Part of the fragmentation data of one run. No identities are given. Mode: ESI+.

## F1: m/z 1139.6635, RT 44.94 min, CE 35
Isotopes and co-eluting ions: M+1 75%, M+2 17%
m/z|Intensity
1081.544|100
1121.573|37

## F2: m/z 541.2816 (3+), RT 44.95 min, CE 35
m/z|Intensity
736.536|100
491.295|14
509.759|11
525.579|7
497.869|5
679.873|4

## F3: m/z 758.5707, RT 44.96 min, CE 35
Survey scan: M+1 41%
m/z|Intensity
496.396|100
502.387|91
573.491|83
563.635|31
616.095|27
740.132|21
575.756|21
478.654|17
459.331|15
443.287|11
479.425|8
553.912|7

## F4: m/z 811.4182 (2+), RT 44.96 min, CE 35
m/z|Intensity
736.772|100
680.276|57
737.507|37
788.392|19
666.303|17
1165.541|17
723.081|13
681.059|12
794.007|11
1164.500|8
1066.472|8
1222.420|7
1166.546|5
1223.621|5
802.079|5
1065.452|5
789.137|4
995.510|4
793.312|4

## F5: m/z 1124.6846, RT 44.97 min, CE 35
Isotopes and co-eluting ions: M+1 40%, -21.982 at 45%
m/z|Intensity
1066.609|100
1106.572|21
1065.717|18
995.527|6
1096.626|4

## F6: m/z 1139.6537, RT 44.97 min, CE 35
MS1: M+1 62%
m/z|Intensity
1081.518|100
1121.571|39

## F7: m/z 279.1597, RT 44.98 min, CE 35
m/z|Intensity
204.994|100
149.084|90
204.152|18
223.054|6

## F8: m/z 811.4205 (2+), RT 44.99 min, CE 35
m/z|Intensity
736.917|100
680.277|42
788.486|20
723.037|14
680.974|11
1165.512|11
666.534|10
1164.707|7
793.576|6
1222.550|6
1066.444|6
728.348|5
737.924|5
802.175|4
665.844|4

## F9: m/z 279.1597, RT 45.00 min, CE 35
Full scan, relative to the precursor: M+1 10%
m/z|Intensity
204.820|100
149.008|76
223.051|6

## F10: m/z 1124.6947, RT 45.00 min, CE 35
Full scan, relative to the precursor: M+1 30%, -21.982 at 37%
m/z|Intensity
1066.659|100
1106.641|23
1065.863|16
995.577|7
1038.656|5
1067.707|4
1096.497|4

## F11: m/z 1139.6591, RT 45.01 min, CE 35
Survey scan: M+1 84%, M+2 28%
m/z|Intensity
1081.580|100
1121.576|37

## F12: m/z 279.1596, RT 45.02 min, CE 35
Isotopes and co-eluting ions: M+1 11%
m/z|Intensity
204.842|100
149.009|77
222.988|7

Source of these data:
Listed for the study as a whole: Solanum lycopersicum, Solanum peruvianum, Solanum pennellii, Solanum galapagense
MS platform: LTQ-FT (Thermo Fisher Scientific)
Sample: cultivar: LA3858; organism: Solanum peruvianum; tissue: fruit
Project: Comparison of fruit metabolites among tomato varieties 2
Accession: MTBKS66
